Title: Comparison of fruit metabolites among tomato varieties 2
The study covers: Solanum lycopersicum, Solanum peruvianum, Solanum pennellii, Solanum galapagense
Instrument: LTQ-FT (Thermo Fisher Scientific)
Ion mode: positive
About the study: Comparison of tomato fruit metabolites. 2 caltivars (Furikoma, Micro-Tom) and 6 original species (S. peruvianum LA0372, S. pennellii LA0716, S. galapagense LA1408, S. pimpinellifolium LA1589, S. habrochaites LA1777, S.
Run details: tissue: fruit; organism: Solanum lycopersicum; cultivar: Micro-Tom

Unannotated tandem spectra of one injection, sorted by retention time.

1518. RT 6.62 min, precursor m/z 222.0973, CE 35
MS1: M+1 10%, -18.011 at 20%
strong (>30%): 204.0463

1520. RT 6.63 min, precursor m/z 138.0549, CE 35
strong (>30%): 94.3082 97.0710 92.1195

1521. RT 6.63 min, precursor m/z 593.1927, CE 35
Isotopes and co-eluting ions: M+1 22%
strong (>30%): 460.7457 284.8683 574.8899 447.2161 404.9360
medium (5-30%): 440.7326 442.9385 309.0823 311.0937 329.0392

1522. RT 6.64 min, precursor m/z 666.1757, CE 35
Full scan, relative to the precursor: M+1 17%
strong (>30%): 324.0201
weak (<5%): 503.8259 485.4722

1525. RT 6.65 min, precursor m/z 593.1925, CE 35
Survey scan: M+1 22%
strong (>30%): 284.9562 460.9280 443.0076 574.6747
medium (5-30%): 404.9841 440.6569 328.9977 460.2575 308.8652 311.0673

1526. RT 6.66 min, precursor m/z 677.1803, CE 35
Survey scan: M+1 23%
strong (>30%): 335.1468
medium (5-30%): 353.9167 323.9950 659.0721 386.1364 529.6601 635.3552 315.0067
weak (<5%): 497.1236

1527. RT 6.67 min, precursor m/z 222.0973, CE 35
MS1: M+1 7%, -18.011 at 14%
strong (>30%): 204.0450

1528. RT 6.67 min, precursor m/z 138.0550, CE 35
strong (>30%): 93.9096 120.1069

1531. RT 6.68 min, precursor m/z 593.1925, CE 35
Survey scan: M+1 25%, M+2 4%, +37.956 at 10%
strong (>30%): 284.8572 460.8715 440.8679
medium (5-30%): 574.8950 404.8745 328.9632 443.0402 310.9985 308.8122 381.2006

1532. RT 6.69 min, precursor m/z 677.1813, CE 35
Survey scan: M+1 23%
strong (>30%): 335.1046
medium (5-30%): 291.9297 609.4042 530.0343 262.1330 324.9968 578.9805 485.0717 552.1918 277.1011

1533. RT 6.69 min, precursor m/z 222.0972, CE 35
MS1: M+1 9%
strong (>30%): 203.9953
weak (<5%): 152.1212

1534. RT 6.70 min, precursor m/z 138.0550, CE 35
strong (>30%): 92.0535 110.4293 94.2934 120.1242

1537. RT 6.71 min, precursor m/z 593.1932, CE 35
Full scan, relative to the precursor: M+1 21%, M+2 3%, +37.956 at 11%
strong (>30%): 460.8214 284.8529 574.8915 442.9739 440.7621
medium (5-30%): 404.8515 381.2988 328.9937 311.0840 309.0395

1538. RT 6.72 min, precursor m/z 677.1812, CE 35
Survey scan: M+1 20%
strong (>30%): 335.0784 627.2065 466.8167 408.7505 559.0034 464.3197
medium (5-30%): 642.2877 446.0466 514.7726 614.2361

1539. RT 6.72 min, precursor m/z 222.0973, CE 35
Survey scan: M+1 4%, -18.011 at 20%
strong (>30%): 204.0734
medium (5-30%): 152.1050
weak (<5%): 186.1451

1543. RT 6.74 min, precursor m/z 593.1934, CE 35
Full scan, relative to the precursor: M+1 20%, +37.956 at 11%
strong (>30%): 460.7354 284.9008 447.1885
medium (5-30%): 381.3408 440.7734 443.0675 311.0626 574.7002 329.0555 404.8826

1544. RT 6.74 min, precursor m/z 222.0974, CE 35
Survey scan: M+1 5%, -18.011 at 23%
strong (>30%): 204.0116
weak (<5%): 152.0844 213.1208 186.1809

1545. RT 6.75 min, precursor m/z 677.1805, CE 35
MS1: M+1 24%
strong (>30%): 556.8421 561.1722 531.7486
medium (5-30%): 658.5841 453.1113

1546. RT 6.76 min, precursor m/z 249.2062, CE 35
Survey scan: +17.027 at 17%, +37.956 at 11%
strong (>30%): 173.0129 115.0735
medium (5-30%): 203.1106 231.1252 117.0880 175.0423
weak (<5%): 122.0833 133.0396 189.0179

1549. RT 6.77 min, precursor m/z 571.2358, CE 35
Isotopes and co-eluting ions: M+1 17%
strong (>30%): 204.0516 350.1504 541.5944 425.0286
medium (5-30%): 553.1208 368.0599 542.4036 561.5868 506.0406 222.1388

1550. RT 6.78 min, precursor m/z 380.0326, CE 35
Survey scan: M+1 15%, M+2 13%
strong (>30%): 311.9254

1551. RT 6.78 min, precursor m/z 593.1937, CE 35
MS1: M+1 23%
strong (>30%): 447.1265 429.2242
medium (5-30%): 381.2115 285.1131 460.7953 345.9590
weak (<5%): 244.0174 574.8674 225.9863 494.8853

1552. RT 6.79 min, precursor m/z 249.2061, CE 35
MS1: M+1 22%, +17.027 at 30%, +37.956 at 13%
strong (>30%): 173.0530 115.0659
medium (5-30%): 203.1007 117.0693 231.0429 175.0294 101.0579
weak (<5%): 240.1057

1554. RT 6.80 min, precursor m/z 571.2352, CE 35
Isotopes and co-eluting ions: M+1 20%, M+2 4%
strong (>30%): 350.0772 204.1093 424.9457
medium (5-30%): 553.2163 541.5599 368.1132 222.0640 407.1876 186.1316 542.4749

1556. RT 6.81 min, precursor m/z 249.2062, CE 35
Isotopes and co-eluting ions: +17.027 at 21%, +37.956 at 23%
strong (>30%): 173.0192 114.9957
medium (5-30%): 203.0867 231.0701 117.0342 101.1189 175.1051

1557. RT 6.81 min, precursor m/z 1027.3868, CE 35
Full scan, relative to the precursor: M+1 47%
strong (>30%): 806.1029
medium (5-30%): 527.9799 829.1654

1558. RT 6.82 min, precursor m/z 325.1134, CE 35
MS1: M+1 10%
strong (>30%): 268.1399 269.2494 307.0378
medium (5-30%): 288.8961 227.0721 97.0280 147.1119
weak (<5%): 213.1085 212.1397 271.1169

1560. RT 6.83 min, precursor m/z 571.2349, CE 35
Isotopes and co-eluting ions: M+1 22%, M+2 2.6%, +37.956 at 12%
strong (>30%): 350.1051 204.1172
medium (5-30%): 541.5620 425.0437 553.0705 367.9186 221.9718 406.9793 186.1633
weak (<5%): 561.5087

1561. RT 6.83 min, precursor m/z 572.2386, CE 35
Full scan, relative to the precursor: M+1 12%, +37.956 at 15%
strong (>30%): 351.1713 204.0368 542.9583 554.0702 350.2322 205.0770 425.9434
medium (5-30%): 424.9728 368.9677 408.1822

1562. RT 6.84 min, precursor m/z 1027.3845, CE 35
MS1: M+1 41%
strong (>30%): 330.2512

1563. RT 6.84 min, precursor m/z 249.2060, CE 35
strong (>30%): 173.0642 231.1032
medium (5-30%): 115.1241 117.0684 232.0478 203.2296 175.1948
weak (<5%): 239.8651 120.0728 190.9462

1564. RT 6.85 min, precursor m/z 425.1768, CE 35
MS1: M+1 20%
strong (>30%): 204.1053 407.1001 309.1736
medium (5-30%): 327.0196 335.1335 222.0980 125.9848 412.0389 378.9981 394.8438

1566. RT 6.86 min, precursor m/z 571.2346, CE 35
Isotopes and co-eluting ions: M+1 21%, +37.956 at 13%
strong (>30%): 350.0457 204.0865 541.7072
medium (5-30%): 425.0660 553.1729 367.9164 407.0256 186.1250 222.0773 542.5938

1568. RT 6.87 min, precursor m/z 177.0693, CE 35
strong (>30%): 141.0701
medium (5-30%): 159.1006 129.0973 149.1385 95.0753 113.1270
weak (<5%): 167.9992 111.9927 145.0717 134.1418

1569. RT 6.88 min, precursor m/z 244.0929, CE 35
strong (>30%): 112.0806

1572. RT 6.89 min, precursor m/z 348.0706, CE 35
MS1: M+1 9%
strong (>30%): 136.1125
medium (5-30%): 119.1323

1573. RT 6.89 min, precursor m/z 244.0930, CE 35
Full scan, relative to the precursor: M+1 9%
strong (>30%): 112.0849

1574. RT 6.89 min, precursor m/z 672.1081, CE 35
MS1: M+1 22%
strong (>30%): 348.0475
medium (5-30%): 349.1467
weak (<5%): 653.7165 653.0154 471.2768

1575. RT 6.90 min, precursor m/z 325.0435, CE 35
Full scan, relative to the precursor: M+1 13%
strong (>30%): 97.0554 268.1614 212.8796
medium (5-30%): 269.1756 227.1045 306.9368 194.9485
weak (<5%): 113.0968 112.1148 207.1180

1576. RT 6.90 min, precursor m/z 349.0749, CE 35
strong (>30%): 137.1206 136.0885
medium (5-30%): 175.2173
weak (<5%): 120.0309 119.0506

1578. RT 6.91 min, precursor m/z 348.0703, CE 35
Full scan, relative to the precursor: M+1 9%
strong (>30%): 136.0904
weak (<5%): 119.2075

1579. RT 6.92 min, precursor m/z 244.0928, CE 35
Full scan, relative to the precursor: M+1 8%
strong (>30%): 112.0607

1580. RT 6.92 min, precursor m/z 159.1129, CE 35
strong (>30%): 116.1523 131.0826 126.9387
medium (5-30%): 115.0602 117.1333 70.0029 114.1428 129.0654 123.0147
weak (<5%): 118.1047

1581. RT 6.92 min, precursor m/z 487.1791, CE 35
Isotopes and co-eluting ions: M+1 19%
strong (>30%): 244.0452

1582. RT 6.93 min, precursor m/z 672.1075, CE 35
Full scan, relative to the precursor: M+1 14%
strong (>30%): 348.0408
medium (5-30%): 349.0744 364.0345 308.1611
weak (<5%): 471.2160 365.0866 653.8886 652.6326

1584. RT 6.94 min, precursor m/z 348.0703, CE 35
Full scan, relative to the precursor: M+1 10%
strong (>30%): 136.0711
weak (<5%): 119.0931

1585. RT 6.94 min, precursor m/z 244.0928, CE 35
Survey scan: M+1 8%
strong (>30%): 112.0870

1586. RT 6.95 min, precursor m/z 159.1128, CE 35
strong (>30%): 141.0287 142.1396
medium (5-30%): 122.9925 71.0816 113.0345 115.0773 127.1177 71.9879 90.0147 114.1105

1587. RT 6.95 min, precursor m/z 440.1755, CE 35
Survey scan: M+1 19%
strong (>30%): 422.0252
medium (5-30%): 244.1405 304.9615 286.9871 311.0451 322.7841 386.1105 403.9482 225.9890 157.0485

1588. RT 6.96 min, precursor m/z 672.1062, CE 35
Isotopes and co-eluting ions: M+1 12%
strong (>30%): 348.0491
medium (5-30%): 364.0195 349.1277 365.0591
weak (<5%): 308.0393 653.8606 471.3315

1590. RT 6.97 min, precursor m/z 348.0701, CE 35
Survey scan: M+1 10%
strong (>30%): 136.1005
weak (<5%): 119.1156

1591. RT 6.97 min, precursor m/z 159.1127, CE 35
strong (>30%): 141.0917
medium (5-30%): 130.9700 142.1344 117.1566 77.1016 103.1370 129.0115 117.9901 58.0546
weak (<5%): 115.1520

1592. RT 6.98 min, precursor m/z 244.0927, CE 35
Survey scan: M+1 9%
strong (>30%): 112.0410

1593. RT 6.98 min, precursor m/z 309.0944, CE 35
strong (>30%): 180.1296 179.0441
medium (5-30%): 163.0945 234.0795 162.0098 291.1545 233.0813
weak (<5%): 145.0643 144.0616 292.1264

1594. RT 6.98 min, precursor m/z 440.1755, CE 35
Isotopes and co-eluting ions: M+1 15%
strong (>30%): 422.0504 244.0678
medium (5-30%): 304.9697 287.1699 386.1622 226.1292 311.1381 278.1847 293.0279 404.3159

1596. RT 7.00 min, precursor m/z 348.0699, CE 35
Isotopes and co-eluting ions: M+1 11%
strong (>30%): 136.0565
medium (5-30%): 119.1637

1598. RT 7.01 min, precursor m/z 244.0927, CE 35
strong (>30%): 112.0661

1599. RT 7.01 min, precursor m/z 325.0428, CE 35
strong (>30%): 268.1292 97.0696 212.9059
medium (5-30%): 207.1006 269.2236 227.1003 307.0493 194.8843
weak (<5%): 288.9090 113.1092

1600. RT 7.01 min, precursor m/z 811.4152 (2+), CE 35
strong (>30%): 736.7638 680.1984
medium (5-30%): 737.4600 1165.4446 680.8982 788.2814 722.9527 666.4411 793.6688 1164.5070

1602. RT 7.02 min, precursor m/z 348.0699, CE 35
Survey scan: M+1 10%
strong (>30%): 136.0969
weak (<5%): 119.0322

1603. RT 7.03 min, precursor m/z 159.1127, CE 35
strong (>30%): 141.1325
medium (5-30%): 131.1106 115.0968 113.1239 103.0600 116.0607 117.1338 71.9764 99.1033 118.0645

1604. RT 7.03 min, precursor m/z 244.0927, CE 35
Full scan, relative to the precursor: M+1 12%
strong (>30%): 112.0620

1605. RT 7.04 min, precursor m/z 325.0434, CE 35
strong (>30%): 268.1557 97.0562 212.8896
medium (5-30%): 207.1255 269.2213 227.0799 118.0900
weak (<5%): 307.0024 289.0836

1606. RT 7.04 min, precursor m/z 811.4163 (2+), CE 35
strong (>30%): 736.8474 680.3736
medium (5-30%): 737.5380 666.4055 1165.5078 723.0683 788.3627 789.0616 1066.4424 1164.4871

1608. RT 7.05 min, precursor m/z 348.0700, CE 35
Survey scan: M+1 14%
strong (>30%): 136.0386
weak (<5%): 119.1604

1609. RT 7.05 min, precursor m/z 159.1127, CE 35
strong (>30%): 141.0612 150.1224
medium (5-30%): 103.0668 116.9977 115.0641 121.1358 116.0562 118.1258 127.1418 113.1209

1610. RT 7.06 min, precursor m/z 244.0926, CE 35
strong (>30%): 112.0729

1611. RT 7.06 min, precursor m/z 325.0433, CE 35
strong (>30%): 268.1456
medium (5-30%): 97.1353 269.2003 213.0786 207.1216
weak (<5%): 118.1491 227.2303 307.1886 195.0025 289.1213

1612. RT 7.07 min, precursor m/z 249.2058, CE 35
strong (>30%): 172.9765 115.1073
medium (5-30%): 117.0669 231.0422 175.1684

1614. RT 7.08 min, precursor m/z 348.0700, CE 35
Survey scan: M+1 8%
strong (>30%): 136.0603
weak (<5%): 119.1207

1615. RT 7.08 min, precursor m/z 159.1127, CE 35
strong (>30%): 141.0660 131.1226
medium (5-30%): 115.1405 117.0325 127.0194 102.0521 113.0323 116.0932 113.9729 97.1204

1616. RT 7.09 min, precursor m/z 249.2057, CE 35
strong (>30%): 173.1352 115.0338
medium (5-30%): 231.0306 117.0947 101.1002 175.2206
weak (<5%): 189.1813 202.9663 221.1435 240.0244

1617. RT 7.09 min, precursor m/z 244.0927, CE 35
strong (>30%): 112.0606
weak (<5%): 226.1619

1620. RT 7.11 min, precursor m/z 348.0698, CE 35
strong (>30%): 136.0992
weak (<5%): 119.1379

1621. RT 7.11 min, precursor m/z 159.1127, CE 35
strong (>30%): 141.0385 131.0847
medium (5-30%): 117.0598 103.0521 102.1178 113.1548 80.9541 99.0268
weak (<5%): 127.0128 141.9394

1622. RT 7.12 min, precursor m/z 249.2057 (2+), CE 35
strong (>30%): 172.9912 115.0055
medium (5-30%): 117.0993 231.0096 175.0681 101.0671
weak (<5%): 203.1312 193.1215 232.1153

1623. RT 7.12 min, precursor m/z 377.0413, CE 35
strong (>30%): 309.0521
medium (5-30%): 307.9940

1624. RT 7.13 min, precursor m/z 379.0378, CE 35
strong (>30%): 310.9467 309.9774

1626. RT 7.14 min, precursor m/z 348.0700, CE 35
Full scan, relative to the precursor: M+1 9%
strong (>30%): 136.1109
weak (<5%): 119.1061

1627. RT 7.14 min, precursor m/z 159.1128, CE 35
strong (>30%): 141.1088
medium (5-30%): 117.1423 115.0821 113.0145 114.0586 118.1236 126.9792 138.0957 72.0909
weak (<5%): 94.9613

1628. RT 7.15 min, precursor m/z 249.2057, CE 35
strong (>30%): 173.0052 115.0685
medium (5-30%): 117.1161 175.0387 230.9656 101.0938
weak (<5%): 133.0494

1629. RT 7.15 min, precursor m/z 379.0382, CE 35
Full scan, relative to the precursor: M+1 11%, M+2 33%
strong (>30%): 310.9496 309.9606

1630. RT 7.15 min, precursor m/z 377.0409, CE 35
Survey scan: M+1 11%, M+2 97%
strong (>30%): 308.9365
medium (5-30%): 307.9720

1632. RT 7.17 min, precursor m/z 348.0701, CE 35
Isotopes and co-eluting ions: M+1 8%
strong (>30%): 136.0830
medium (5-30%): 119.0508

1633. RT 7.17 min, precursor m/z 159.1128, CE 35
strong (>30%): 141.0877
medium (5-30%): 117.0567 131.0877 150.1688 115.1467 116.1308 113.1273 127.1395 99.0791 135.8573

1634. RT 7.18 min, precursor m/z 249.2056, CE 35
strong (>30%): 173.0164 115.0229
medium (5-30%): 117.0677 231.0359 175.0749 101.1019

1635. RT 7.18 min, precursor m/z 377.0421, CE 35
strong (>30%): 308.9654 307.9967

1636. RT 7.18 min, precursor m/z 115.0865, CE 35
strong (>30%): 97.2383 87.0593 59.1726 69.2130
medium (5-30%): 70.2151 73.1127 95.2036 83.1751 96.3630 53.3048

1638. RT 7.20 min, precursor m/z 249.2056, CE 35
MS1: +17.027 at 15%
strong (>30%): 173.0211 115.0361
medium (5-30%): 230.9590 175.0289 100.9749

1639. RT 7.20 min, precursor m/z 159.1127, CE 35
strong (>30%): 141.0977
medium (5-30%): 131.1171 117.0721 115.0748 114.1437 138.1260 113.0965 127.0938 118.0497 99.0094

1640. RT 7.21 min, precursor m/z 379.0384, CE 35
strong (>30%): 310.9644
medium (5-30%): 309.9661

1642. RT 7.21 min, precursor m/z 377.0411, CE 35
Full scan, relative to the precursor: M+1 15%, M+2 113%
strong (>30%): 308.9930 308.0023

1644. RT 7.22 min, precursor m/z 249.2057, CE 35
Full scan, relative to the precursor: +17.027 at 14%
strong (>30%): 173.0299 115.1314
medium (5-30%): 117.1084 174.9590 231.1607 101.1161
weak (<5%): 203.0369

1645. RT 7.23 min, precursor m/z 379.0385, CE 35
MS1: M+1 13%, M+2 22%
strong (>30%): 310.9880
medium (5-30%): 310.0073

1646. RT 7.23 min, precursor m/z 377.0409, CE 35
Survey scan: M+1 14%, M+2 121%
strong (>30%): 308.9467
medium (5-30%): 307.9805

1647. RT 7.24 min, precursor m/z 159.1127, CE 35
strong (>30%): 141.1276 131.1192
medium (5-30%): 115.0643 127.1414 142.0990 118.0573 85.1193 77.0222 137.9702 113.1531

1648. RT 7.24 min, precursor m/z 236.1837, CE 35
strong (>30%): 86.0940 87.0952
medium (5-30%): 166.1265

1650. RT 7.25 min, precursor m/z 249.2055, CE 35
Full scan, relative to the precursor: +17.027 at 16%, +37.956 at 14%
strong (>30%): 173.0926
medium (5-30%): 114.9708 117.0918 231.0890 101.0636
weak (<5%): 175.1633

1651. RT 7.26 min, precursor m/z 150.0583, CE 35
strong (>30%): 133.0792 104.0750

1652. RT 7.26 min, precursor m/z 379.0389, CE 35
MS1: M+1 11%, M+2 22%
strong (>30%): 310.9808
medium (5-30%): 309.9935

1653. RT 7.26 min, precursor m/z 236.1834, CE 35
strong (>30%): 86.0928
medium (5-30%): 166.1396

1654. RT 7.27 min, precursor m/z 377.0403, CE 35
strong (>30%): 308.9830
medium (5-30%): 307.9729

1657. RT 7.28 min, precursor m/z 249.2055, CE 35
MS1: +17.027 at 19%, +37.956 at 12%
strong (>30%): 173.0097 115.0536
medium (5-30%): 117.0710 231.0936 101.0315

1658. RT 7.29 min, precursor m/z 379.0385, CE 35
strong (>30%): 310.9111 309.8943

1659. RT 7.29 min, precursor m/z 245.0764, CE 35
strong (>30%): 113.0303 227.0515
medium (5-30%): 170.0334 198.9553 216.0283 209.0255 182.1548 228.0486 217.0095 201.1434

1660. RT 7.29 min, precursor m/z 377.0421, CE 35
strong (>30%): 309.0396 308.0243

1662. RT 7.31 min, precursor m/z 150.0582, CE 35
strong (>30%): 133.0609 104.0635

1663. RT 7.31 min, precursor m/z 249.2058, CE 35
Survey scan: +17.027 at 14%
strong (>30%): 173.0343 115.0667
medium (5-30%): 117.0009 175.0115 231.1037 101.0280

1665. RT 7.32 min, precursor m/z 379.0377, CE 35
strong (>30%): 310.9565 309.9767

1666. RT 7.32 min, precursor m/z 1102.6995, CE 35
strong (>30%): 666.3152 665.1885 1084.4614
medium (5-30%): 486.3293 648.3132 647.3889 1044.3848 892.4155 608.3093 893.3052

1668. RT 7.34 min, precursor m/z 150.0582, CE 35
strong (>30%): 133.0755 104.1291

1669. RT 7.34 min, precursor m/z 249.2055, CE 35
strong (>30%): 173.0205
medium (5-30%): 231.0853 175.0163
weak (<5%): 193.2259

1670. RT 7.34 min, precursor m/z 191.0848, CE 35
strong (>30%): 150.0404 173.0376
medium (5-30%): 174.0498 167.8990 62.0659 135.1238 121.0998
weak (<5%): 107.1225 131.1581 161.0266

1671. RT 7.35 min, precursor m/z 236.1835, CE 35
strong (>30%): 166.2073
medium (5-30%): 190.0279 151.1727 218.1835 221.2441
weak (<5%): 201.1382 219.0602

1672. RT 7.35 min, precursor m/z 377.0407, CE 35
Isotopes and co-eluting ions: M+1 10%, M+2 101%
strong (>30%): 309.0322 308.1066

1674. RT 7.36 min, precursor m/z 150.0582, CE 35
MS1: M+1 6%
strong (>30%): 133.0343 104.0708

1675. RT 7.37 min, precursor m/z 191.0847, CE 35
strong (>30%): 173.0947 150.0769 181.9637
medium (5-30%): 163.0872 161.1826 145.1285 109.1343 176.0469 121.1202 178.8985

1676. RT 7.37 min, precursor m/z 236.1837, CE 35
strong (>30%): 86.0937
medium (5-30%): 166.0762
